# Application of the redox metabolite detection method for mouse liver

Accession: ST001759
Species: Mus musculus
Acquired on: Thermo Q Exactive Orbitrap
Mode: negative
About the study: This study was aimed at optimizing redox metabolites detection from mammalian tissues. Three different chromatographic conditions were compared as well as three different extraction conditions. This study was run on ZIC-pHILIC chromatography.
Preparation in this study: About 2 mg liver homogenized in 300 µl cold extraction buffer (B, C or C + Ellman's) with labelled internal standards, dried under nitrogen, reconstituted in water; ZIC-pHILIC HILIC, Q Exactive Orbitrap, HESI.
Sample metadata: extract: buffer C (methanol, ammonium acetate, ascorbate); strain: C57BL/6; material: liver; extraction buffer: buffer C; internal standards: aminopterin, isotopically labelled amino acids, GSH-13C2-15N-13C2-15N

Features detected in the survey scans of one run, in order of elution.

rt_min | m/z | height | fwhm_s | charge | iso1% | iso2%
19.53 | 505.834 | 2.7e4 | 5 | - | - | -
19.53 | 495.835 | 2.6e4 | 21 | - | - | -
19.53 | 180.958 | 2.5e4 | 30 | - | - | -
19.53 | 515.830 | 2.4e4 | 11 | - | - | -
19.53 | 108.045 | 2.4e4 | 8 | - | - | -
19.53 | 131.071 | 2.3e4 | 59 | - | - | -
19.56 | 523.820 | 6.1e4 | 34 | - | - | -
19.56 | 758.759 | 5.6e4 | 29 | - | - | -
19.56 | 874.704 | 4.5e4 | 24 | - | - | -
19.56 | 295.907 | 3.0e4 | 32 | - | - | -
19.56 | 825.231 | 2.9e4 | 11 | - | - | -
19.56 | 456.856 | 2.6e4 | 24 | - | - | -
19.56 | 800.732 | 2.2e4 | 9 | - | - | -
19.56 | 419.867 | 2.2e4 | 16 | - | - | -
19.56 | 822.723 | 2.0e4 | 9 | - | - | -
19.58 | 666.282 | 4.3e4 | 8 | 2 | 69 | -
19.58 | 684.781 | 3.1e4 | 23 | - | - | -
19.58 | 115.004 | 1.3e5 | 6 | - | - | -
19.58 | 204.913 | 1.0e5 | 6 | - | - | -
19.58 | 116.960 | 9.4e4 | 6 | - | - | -
19.58 | 244.906 | 7.3e4 | 3 | - | - | -
19.58 | 145.014 | 7.0e4 | 6 | - | - | -
19.58 | 408.855 | 5.7e4 | 3 | - | - | -
19.58 | 86.000 | 5.2e4 | 5 | - | - | -
19.58 | 310.878 | 4.2e4 | 3 | - | - | -
19.58 | 182.010 | 4.2e4 | 21 | - | - | -
19.58 | 179.056 | 3.7e4 | 6 | - | - | -
19.58 | 613.301 | 3.6e4 | 27 | - | - | -
19.58 | 375.869 | 3.4e4 | 6 | - | - | -
19.58 | 568.814 | 2.8e4 | 11 | - | - | -
19.58 | 628.772 | 2.8e4 | 13 | - | - | -
19.58 | 840.707 | 2.6e4 | 6 | - | - | -
19.61 | 556.807 | 6.4e4 | 29 | - | - | -
19.61 | 439.863 | 5.6e4 | 33 | - | - | -
19.61 | 272.922 | 4.6e4 | 5 | - | - | -
19.61 | 356.885 | 4.2e4 | 18 | - | - | -
19.61 | 232.925 | 2.5e4 | 6 | - | - | -
19.61 | 199.098 | 2.3e4 | 59 | - | - | -
19.61 | 96.009 | 2.2e4 | 18 | - | - | -
19.61 | 221.182 | 2.1e4 | 5 | - | - | -
19.63 | 873.383 | 6.5e4 | 15 | - | - | -
19.63 | 860.052 | 5.8e4 | 23 | - | - | -
19.63 | 450.842 | 5.8e4 | 37 | - | - | -
19.63 | 386.881 | 5.8e4 | 24 | - | - | -
19.63 | 864.724 | 5.4e4 | 29 | - | - | -
19.63 | 788.738 | 5.0e4 | 24 | - | - | -
19.63 | 134.986 | 4.9e4 | 112 | - | - | -
19.63 | 629.787 | 4.0e4 | 35 | - | - | -
19.63 | 735.752 | 4.0e4 | 36 | - | - | -
19.63 | 117.056 | 2.7e4 | 18 | - | - | -
19.63 | 168.013 | 2.5e4 | 65 | - | - | -
19.65 | 686.781 | 2.5e4 | 20 | - | - | -
19.66 | 771.748 | 1.7e5 | 24 | - | - | -
19.66 | 908.709 | 6.4e4 | 26 | - | - | -
19.66 | 983.677 | 4.4e4 | 21 | - | - | -
19.66 | 841.720 | 3.7e4 | 26 | 1 | 57 | -
19.66 | 403.875 | 2.9e4 | 5 | - | - | -
19.66 | 146.966 | 2.7e4 | 11 | - | - | -
19.66 | 142.051 | 2.5e4 | 134 | - | - | -
19.66 | 127.040 | 2.3e4 | 21 | - | - | -
19.68 | 654.785 | 2.3e4 | 27 | - | - | -
19.68 | 877.713 | 1.1e5 | 27 | 1 | 23 | -
19.68 | 579.812 | 5.8e4 | 24 | - | - | -
19.68 | 246.942 | 4.5e4 | 8 | - | - | -
19.68 | 686.281 | 4.1e4 | 25 | - | - | -
19.68 | 821.721 | 3.9e4 | 21 | - | - | -
19.68 | 633.297 | 3.7e4 | 26 | - | - | -
19.68 | 715.756 | 3.7e4 | 27 | 1 | 65 | -
19.68 | 560.317 | 3.6e4 | 14 | - | - | -
19.68 | 480.853 | 2.9e4 | 25 | - | - | -
19.68 | 336.900 | 2.4e4 | 42 | - | - | -
19.68 | 826.734 | 2.4e4 | 11 | - | - | -
19.70 | 505.834 | 2.5e4 | 8 | - | - | -
19.71 | 897.709 | 1.0e5 | 24 | - | - | -
19.71 | 96.988 | 8.4e4 | 36 | - | - | -
19.71 | 789.408 | 5.4e4 | 18 | - | - | -
19.71 | 526.828 | 3.6e4 | 32 | - | - | -
19.71 | 772.749 | 3.2e4 | 18 | - | - | -
19.71 | 114.020 | 3.0e4 | 71 | - | - | -
19.71 | 93.019 | 2.9e4 | 8 | - | - | -
19.71 | 966.017 | 2.6e4 | 11 | - | - | -
19.71 | 151.077 | 2.0e4 | 9 | - | - | -
19.73 | 166.957 | 1.8e5 | 36 | - | - | -
19.73 | 844.728 | 1.3e5 | 27 | - | - | -
19.73 | 652.791 | 8.0e4 | 36 | - | - | -
19.73 | 229.935 | 3.8e4 | 44 | - | - | -
19.73 | 732.095 | 3.3e4 | 14 | - | - | -
19.73 | 792.246 | 3.2e4 | 24 | - | - | -
19.73 | 230.936 | 3.0e4 | 17 | - | - | -
19.73 | 507.836 | 3.0e4 | 33 | - | - | -
19.73 | 633.797 | 2.4e4 | 19 | - | - | -
19.73 | 116.035 | 2.4e4 | 20 | - | - | -
19.73 | 171.961 | 2.0e4 | 6 | - | - | -
19.76 | 791.744 | 1.5e5 | 26 | - | - | -
19.76 | 401.370 | 8.0e4 | 23 | - | - | -
19.76 | 80.012 | 7.1e4 | 38 | - | - | -
19.76 | 802.740 | 6.7e4 | 21 | - | - | -
19.76 | 348.388 | 6.5e4 | 36 | - | - | -
19.76 | 838.062 | 6.3e4 | 14 | - | - | -
19.76 | 368.384 | 5.8e4 | 30 | 2 | 61 | -
19.76 | 894.702 | 4.8e4 | 9 | - | - | -
19.76 | 944.026 | 4.2e4 | 9 | - | - | -
19.76 | 970.688 | 3.9e4 | 24 | - | - | -
19.76 | 767.418 | 3.4e4 | 9 | - | - | -
19.76 | 757.761 | 3.1e4 | 8 | - | - | -
19.76 | 683.443 | 2.9e4 | 17 | 3 | 64 | -
19.76 | 578.815 | 2.7e4 | 9 | - | - | -
19.76 | 704.777 | 2.6e4 | 8 | - | - | -
19.76 | 105.936 | 2.4e4 | 14 | - | - | -
19.76 | 560.818 | 2.0e4 | 14 | - | - | -
19.78 | 453.850 | 7.8e4 | 26 | - | - | -
19.78 | 950.692 | 6.5e4 | 27 | - | - | -
19.78 | 895.373 | 4.6e4 | 12 | - | - | -
19.78 | 739.262 | 3.7e4 | 29 | - | - | -
19.78 | 772.249 | 3.1e4 | 27 | - | - | -
19.78 | 402.873 | 2.9e4 | 39 | - | - | -
19.78 | 166.041 | 2.5e4 | 38 | - | - | -
19.78 | 123.009 | 2.1e4 | 30 | - | - | -
19.80 | 662.772 | 4.2e4 | 12 | - | - | -
19.80 | 694.767 | 2.6e4 | 24 | - | - | -
19.81 | 825.733 | 5.4e4 | 26 | - | - | -
19.81 | 314.900 | 3.9e4 | 9 | - | - | -
19.81 | 484.851 | 2.9e4 | 37 | - | - | -
19.81 | 470.838 | 2.8e4 | 10 | - | - | -
19.81 | 696.774 | 2.8e4 | 12 | - | - | -
19.81 | 768.739 | 2.7e4 | 11 | - | - | -
19.81 | 878.711 | 2.7e4 | 6 | - | - | -
19.81 | 456.856 | 2.5e4 | 6 | - | - | -
19.81 | 822.723 | 2.4e4 | 8 | - | - | -
19.81 | 102.990 | 2.0e4 | 17 | - | - | -
19.83 | 931.696 | 3.5e4 | 20 | - | - | -
19.83 | 126.020 | 2.4e4 | 17 | - | - | -
19.86 | 417.855 | 7.8e4 | 41 | - | - | -
19.86 | 754.088 | 4.2e4 | 18 | - | - | -
19.86 | 348.888 | 3.7e4 | 11 | - | - | -
19.86 | 799.731 | 3.3e4 | 14 | - | - | -
19.86 | 885.699 | 3.2e4 | 14 | - | - | -
19.86 | 101.989 | 2.3e4 | 35 | - | - | -
19.88 | 674.780 | 2.8e4 | 4 | - | - | -
19.88 | 350.892 | 2.7e4 | 6 | - | - | -
19.88 | 140.035 | 2.3e4 | 17 | - | - | -
19.88 | 74.994 | 2.2e4 | 41 | - | - | -
19.91 | 726.751 | 6.0e4 | 12 | 1 | 29 | -
19.91 | 746.748 | 5.0e4 | 15 | - | - | -
19.91 | 852.716 | 2.9e4 | 20 | - | - | -
19.91 | 905.695 | 2.7e4 | 14 | - | - | -
19.91 | 832.715 | 2.7e4 | 15 | - | - | -
19.91 | 958.680 | 2.1e4 | 8 | - | - | -
19.93 | 779.735 | 5.4e4 | 9 | - | - | -
19.93 | 640.782 | 5.4e4 | 10 | - | - | -
19.93 | 693.766 | 5.1e4 | 11 | - | - | -
19.93 | 567.802 | 3.5e4 | 11 | - | - | -
19.93 | 690.758 | 2.0e4 | 6 | - | - | -
19.93 | 419.867 | 2.0e4 | 8 | - | - | -
19.95 | 673.770 | 5.2e4 | 12 | 1 | 32 | -
19.96 | 355.873 | 1.3e5 | 12 | 1 | 7 | -
19.96 | 375.869 | 1.1e5 | 8 | - | - | -
19.96 | 840.706 | 8.3e4 | 9 | - | - | -
19.96 | 946.671 | 5.8e4 | 11 | - | - | -
19.96 | 620.786 | 5.5e4 | 9 | - | - | -
19.96 | 595.786 | 2.8e4 | 8 | - | - | -
19.96 | 146.966 | 2.7e4 | 21 | - | - | -
19.96 | 575.790 | 2.6e4 | 6 | - | - | -
19.96 | 116.080 | 2.5e4 | 17 | - | - | -
19.96 | 564.794 | 2.4e4 | 7 | - | - | -
19.96 | 131.071 | 2.2e4 | 9 | - | - | -
19.98 | 408.855 | 1.4e5 | 12 | 1 | 19 | -
19.98 | 352.865 | 3.1e4 | 9 | - | - | -
19.98 | 648.769 | 2.5e4 | 9 | - | - | -
19.98 | 458.830 | 2.2e4 | 11 | - | - | -
19.98 | 522.806 | 1.2e5 | 11 | - | - | -
19.98 | 628.773 | 1.2e5 | 11 | - | - | -
19.98 | 562.800 | 8.6e4 | 11 | - | - | -
19.98 | 734.738 | 7.4e4 | 9 | - | - | -
19.98 | 681.756 | 3.5e4 | 6 | - | - | -
19.98 | 405.847 | 2.9e4 | 9 | - | - | -
19.98 | 701.753 | 2.8e4 | 6 | - | - | -
19.98 | 469.824 | 2.6e4 | 6 | - | - | -
19.98 | 326.188 | 2.4e4 | 5 | - | - | -
19.98 | 92.025 | 2.4e4 | 6 | - | - | -
19.98 | 461.837 | 2.3e4 | 12 | - | - | -
19.98 | 494.832 | 2.2e4 | 9 | - | - | -
19.98 | 539.793 | 2.2e4 | 5 | - | - | -
19.98 | 625.763 | 2.1e4 | 6 | - | - | -
20.01 | 191.020 | 4.4e4 | 20 | - | - | -
20.01 | 856.679 | 3.9e4 | 8 | - | - | -
20.01 | 101.981 | 3.4e4 | 36 | - | - | -
20.01 | 383.856 | 2.9e4 | 6 | - | - | -
20.01 | 433.830 | 2.7e4 | 6 | - | - | -
20.01 | 656.755 | 2.2e4 | 8 | - | - | -
20.03 | 456.835 | 1.6e5 | 9 | - | - | -
20.03 | 363.860 | 5.9e4 | 8 | - | - | -
20.03 | 644.746 | 5.8e4 | 8 | - | - | -
20.03 | 750.714 | 4.0e4 | 8 | - | - | -
20.03 | 372.861 | 3.5e4 | 8 | - | - | -
20.03 | 668.765 | 3.3e4 | 12 | - | - | -
20.03 | 388.868 | 2.5e4 | 8 | - | - | -
20.03 | 684.741 | 2.3e4 | 6 | - | - | -
20.03 | 603.772 | 2.2e4 | 6 | - | - | -
20.03 | 380.848 | 2.2e4 | 6 | - | - | -
